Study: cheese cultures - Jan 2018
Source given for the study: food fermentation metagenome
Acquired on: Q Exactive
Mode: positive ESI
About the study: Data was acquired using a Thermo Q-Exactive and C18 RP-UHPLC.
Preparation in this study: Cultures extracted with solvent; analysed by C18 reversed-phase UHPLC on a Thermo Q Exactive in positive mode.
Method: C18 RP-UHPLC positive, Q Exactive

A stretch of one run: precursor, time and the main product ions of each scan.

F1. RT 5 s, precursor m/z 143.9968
mz: 84.960, int: 1000
mz: 122.019, int: 744
mz: 120.024, int: 426
mz: 102.970, int: 203
mz: 97.008, int: 129
mz: 121.966, int: 70
mz: 120.981, int: 69
mz: 78.997, int: 34
mz: 102.013, int: 27
mz: 104.009, int: 25

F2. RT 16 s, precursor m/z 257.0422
mz: 120.003, int: 1000
mz: 140.068, int: 687
mz: 169.951, int: 302
mz: 121.007, int: 144
mz: 234.961, int: 47
mz: 122.008, int: 44
mz: 147.893, int: 28
mz: 178.818, int: 24

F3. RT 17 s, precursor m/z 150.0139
mz: 120.003, int: 1000
mz: 62.982, int: 694
mz: 150.014, int: 616
mz: 128.019, int: 37
mz: 122.019, int: 31

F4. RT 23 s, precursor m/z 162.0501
mz: 84.960, int: 1000
mz: 128.951, int: 208
mz: 102.970, int: 206
mz: 162.051, int: 190
mz: 146.961, int: 149
mz: 111.023, int: 126
mz: 140.030, int: 121
mz: 143.997, int: 106
mz: 138.034, int: 70
mz: 133.965, int: 68
mz: 130.008, int: 64
mz: 148.019, int: 60
mz: 116.972, int: 60
mz: 120.981, int: 56
mz: 97.008, int: 52
mz: 125.986, int: 48
mz: 114.956, int: 45
mz: 56.965, int: 40
mz: 72.937, int: 39
mz: 88.969, int: 39
mz: 120.024, int: 25
mz: 115.964, int: 25

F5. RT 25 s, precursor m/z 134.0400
mz: 120.024, int: 1000
mz: 111.023, int: 742
mz: 134.039, int: 450
mz: 97.008, int: 420
mz: 84.960, int: 396
mz: 115.964, int: 269
mz: 74.938, int: 252
mz: 75.936, int: 121
mz: 56.965, int: 102
mz: 102.971, int: 102
mz: 92.948, int: 102
mz: 102.013, int: 101
mz: 116.962, int: 69
mz: 72.937, int: 65
mz: 93.946, int: 65
mz: 93.013, int: 62
mz: 78.997, int: 28
mz: 131.975, int: 27
mz: 113.964, int: 22

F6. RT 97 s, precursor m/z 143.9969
mz: 84.960, int: 1000
mz: 122.019, int: 815
mz: 120.024, int: 407
mz: 102.970, int: 210
mz: 97.008, int: 125
mz: 121.966, int: 69
mz: 120.981, int: 68
mz: 79.018, int: 49
mz: 78.997, int: 30
mz: 102.013, int: 29
mz: 88.023, int: 25
mz: 56.965, int: 25
mz: 104.009, int: 23

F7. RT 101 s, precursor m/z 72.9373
mz: 72.937, int: 1000
mz: 55.055, int: 924
mz: 57.058, int: 247
mz: 55.935, int: 148
mz: 56.058, int: 66
mz: 53.039, int: 21
mz: 56.050, int: 20

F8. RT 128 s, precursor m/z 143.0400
mz: 84.960, int: 1000
mz: 120.024, int: 832
mz: 79.018, int: 450
mz: 88.023, int: 256
mz: 102.970, int: 210
mz: 97.008, int: 172
mz: 70.013, int: 73
mz: 120.981, int: 72
mz: 102.013, int: 68
mz: 72.937, int: 56
mz: 56.965, int: 55
mz: 78.997, int: 35
mz: 113.964, int: 32
mz: 143.039, int: 27
mz: 90.948, int: 26

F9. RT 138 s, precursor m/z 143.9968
mz: 84.960, int: 1000
mz: 122.019, int: 778
mz: 120.024, int: 314
mz: 102.970, int: 191
mz: 79.018, int: 118
mz: 97.008, int: 104
mz: 120.981, int: 71
mz: 121.966, int: 68
mz: 88.023, int: 48
mz: 78.997, int: 32
mz: 56.965, int: 29
mz: 102.013, int: 26
mz: 143.997, int: 20

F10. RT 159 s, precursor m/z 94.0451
mz: 71.029, int: 1000
mz: 80.035, int: 224
mz: 53.039, int: 30
mz: 56.965, int: 30
mz: 72.028, int: 25
mz: 67.055, int: 21
mz: 84.960, int: 20

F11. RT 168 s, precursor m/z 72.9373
mz: 72.937, int: 1000
mz: 55.055, int: 980
mz: 57.058, int: 256
mz: 55.935, int: 153
mz: 62.990, int: 45
mz: 56.058, int: 45
mz: 53.039, int: 23
mz: 61.011, int: 23

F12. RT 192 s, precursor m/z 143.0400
mz: 120.024, int: 1000
mz: 84.960, int: 904
mz: 79.018, int: 590
mz: 88.023, int: 347
mz: 97.008, int: 190
mz: 102.970, int: 171
mz: 70.013, int: 99
mz: 102.013, int: 81
mz: 120.981, int: 63
mz: 56.965, int: 60
mz: 78.997, int: 42
mz: 143.039, int: 31
mz: 72.937, int: 28
mz: 60.987, int: 23
mz: 113.963, int: 21

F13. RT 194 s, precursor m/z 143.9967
mz: 122.019, int: 1000
mz: 84.960, int: 971
mz: 120.023, int: 487
mz: 79.018, int: 187
mz: 102.970, int: 187
mz: 97.008, int: 158
mz: 88.023, int: 99
mz: 121.966, int: 97
mz: 120.981, int: 69
mz: 78.997, int: 43
mz: 102.013, int: 36
mz: 56.965, int: 36
mz: 104.008, int: 32
mz: 70.013, int: 29
mz: 143.997, int: 20
mz: 60.987, int: 20

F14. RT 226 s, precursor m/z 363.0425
mz: 353.059, int: 1000
mz: 363.045, int: 483
mz: 335.048, int: 333
mz: 208.039, int: 256
mz: 323.054, int: 188
mz: 354.061, int: 137
mz: 226.050, int: 79
mz: 232.927, int: 47
mz: 84.960, int: 35
mz: 78.911, int: 33

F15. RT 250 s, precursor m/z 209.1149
mz: 84.960, int: 1000
mz: 209.115, int: 290
mz: 143.997, int: 244
mz: 102.970, int: 171
mz: 125.986, int: 126
mz: 85.963, int: 92
mz: 145.000, int: 83
mz: 120.981, int: 64
mz: 126.990, int: 50
mz: 86.956, int: 46
mz: 186.965, int: 37
mz: 162.008, int: 30
mz: 149.060, int: 28

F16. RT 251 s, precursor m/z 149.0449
mz: 122.019, int: 1000
mz: 130.966, int: 559
mz: 125.961, int: 549
mz: 149.044, int: 519
mz: 89.940, int: 395
mz: 107.950, int: 379
mz: 99.003, int: 322
mz: 132.003, int: 215
mz: 91.057, int: 214
mz: 97.008, int: 112
mz: 121.029, int: 106
mz: 130.008, int: 78
mz: 71.930, int: 76
mz: 93.036, int: 72
mz: 73.047, int: 58
mz: 114.081, int: 53
mz: 65.084, int: 45
mz: 59.069, int: 41

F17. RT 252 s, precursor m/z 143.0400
mz: 79.018, int: 1000
mz: 120.024, int: 926
mz: 88.023, int: 515
mz: 84.960, int: 487
mz: 97.008, int: 190
mz: 70.013, int: 167
mz: 56.965, int: 94
mz: 102.970, int: 92
mz: 102.013, int: 72
mz: 60.958, int: 53
mz: 78.997, int: 40
mz: 143.039, int: 35
mz: 120.981, int: 33
mz: 97.028, int: 27

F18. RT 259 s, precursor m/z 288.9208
mz: 90.977, int: 1000
mz: 220.935, int: 246
mz: 237.909, int: 201
mz: 242.907, int: 168
mz: 224.897, int: 88
mz: 93.105, int: 46
mz: 158.065, int: 45
mz: 108.924, int: 42
mz: 57.027, int: 40
mz: 61.937, int: 39
mz: 63.001, int: 35

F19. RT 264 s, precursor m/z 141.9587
mz: 79.018, int: 1000
mz: 120.024, int: 542
mz: 88.023, int: 532
mz: 70.013, int: 169
mz: 97.008, int: 99
mz: 56.965, int: 82
mz: 60.958, int: 57
mz: 118.968, int: 50
mz: 100.024, int: 36
mz: 113.964, int: 36
mz: 102.013, int: 35
mz: 72.937, int: 34
mz: 78.997, int: 29
mz: 97.028, int: 26
mz: 75.100, int: 24
mz: 58.961, int: 22
mz: 60.045, int: 21

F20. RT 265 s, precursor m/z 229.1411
mz: 229.141, int: 1000
mz: 73.958, int: 42
mz: 193.981, int: 41
mz: 199.789, int: 41

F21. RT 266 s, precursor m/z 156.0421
mz: 113.964, int: 1000
mz: 156.042, int: 882
mz: 105.073, int: 774
mz: 115.964, int: 747
mz: 72.937, int: 726
mz: 56.965, int: 497
mz: 131.974, int: 431
mz: 133.975, int: 276
mz: 90.948, int: 229
mz: 74.938, int: 222
mz: 133.104, int: 220
mz: 114.967, int: 211
mz: 97.991, int: 165
mz: 74.097, int: 153
mz: 130.063, int: 105
mz: 132.976, int: 102
mz: 92.948, int: 99
mz: 116.002, int: 94
mz: 73.938, int: 75
mz: 77.042, int: 65
mz: 93.036, int: 58
mz: 128.089, int: 49

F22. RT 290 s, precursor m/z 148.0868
mz: 148.087, int: 1000
mz: 97.007, int: 225
mz: 130.966, int: 183
mz: 124.015, int: 181
mz: 88.953, int: 180
mz: 125.961, int: 144
mz: 120.024, int: 135
mz: 89.940, int: 127
mz: 107.951, int: 73
mz: 121.028, int: 50
mz: 130.008, int: 45
mz: 71.930, int: 37
mz: 106.963, int: 36
mz: 90.084, int: 29
mz: 78.997, int: 27

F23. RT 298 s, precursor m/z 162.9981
mz: 100.024, int: 1000
mz: 139.982, int: 496
mz: 140.030, int: 462
mz: 118.035, int: 329
mz: 82.014, int: 192
mz: 116.966, int: 168
mz: 84.960, int: 110
mz: 80.945, int: 108
mz: 123.040, int: 69
mz: 138.034, int: 54
mz: 121.958, int: 30
mz: 141.050, int: 29
mz: 140.982, int: 25

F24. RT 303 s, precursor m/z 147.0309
mz: 124.015, int: 1000
mz: 123.964, int: 695
mz: 122.019, int: 208
mz: 142.025, int: 120
mz: 123.023, int: 115
mz: 97.008, int: 105
mz: 64.928, int: 97
mz: 147.031, int: 85
mz: 64.955, int: 77
mz: 105.954, int: 74
mz: 88.953, int: 65
mz: 120.023, int: 53
mz: 102.989, int: 29
mz: 83.013, int: 23

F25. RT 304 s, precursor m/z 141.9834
mz: 79.018, int: 1000
mz: 122.019, int: 972
mz: 88.023, int: 503
mz: 84.960, int: 376
mz: 120.024, int: 344
mz: 70.013, int: 172
mz: 56.965, int: 137
mz: 121.966, int: 134
mz: 97.008, int: 128
mz: 102.970, int: 65
mz: 60.958, int: 39
mz: 78.997, int: 32
mz: 104.008, int: 32
mz: 81.014, int: 29
mz: 102.013, int: 26
mz: 91.028, int: 24
mz: 120.981, int: 24
mz: 62.929, int: 24
mz: 97.028, int: 20

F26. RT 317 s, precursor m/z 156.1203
mz: 105.073, int: 1000
mz: 115.964, int: 411
mz: 133.104, int: 232
mz: 56.965, int: 210
mz: 133.975, int: 139
mz: 74.938, int: 117
mz: 77.042, int: 99
mz: 72.937, int: 70
mz: 113.963, int: 69
mz: 93.037, int: 64
mz: 97.991, int: 60
mz: 114.965, int: 57
mz: 128.089, int: 51
mz: 87.063, int: 50
mz: 74.097, int: 41
mz: 92.948, int: 40
mz: 116.002, int: 37
mz: 130.063, int: 32
mz: 121.068, int: 31
mz: 132.977, int: 30
mz: 131.975, int: 29
mz: 73.938, int: 28

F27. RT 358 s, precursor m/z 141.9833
mz: 79.018, int: 1000
mz: 88.023, int: 478
mz: 70.013, int: 197
mz: 56.965, int: 91
mz: 118.967, int: 75
mz: 120.024, int: 66
mz: 60.958, int: 29

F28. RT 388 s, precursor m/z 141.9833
mz: 79.018, int: 1000
mz: 88.023, int: 461
mz: 70.013, int: 211
mz: 56.965, int: 89
mz: 118.967, int: 79
mz: 120.024, int: 29
mz: 60.958, int: 21

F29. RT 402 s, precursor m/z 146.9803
mz: 123.964, int: 1000
mz: 124.015, int: 243
mz: 64.928, int: 171
mz: 105.954, int: 106
mz: 146.980, int: 96
mz: 64.955, int: 38
mz: 122.019, int: 37
mz: 83.013, int: 32
mz: 142.026, int: 29
mz: 123.023, int: 22

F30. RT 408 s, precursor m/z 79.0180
mz: 79.021, int: 1000
mz: 63.998, int: 767
mz: 61.011, int: 241
mz: 62.019, int: 64
mz: 52.019, int: 34
mz: 62.990, int: 30
mz: 56.965, int: 28
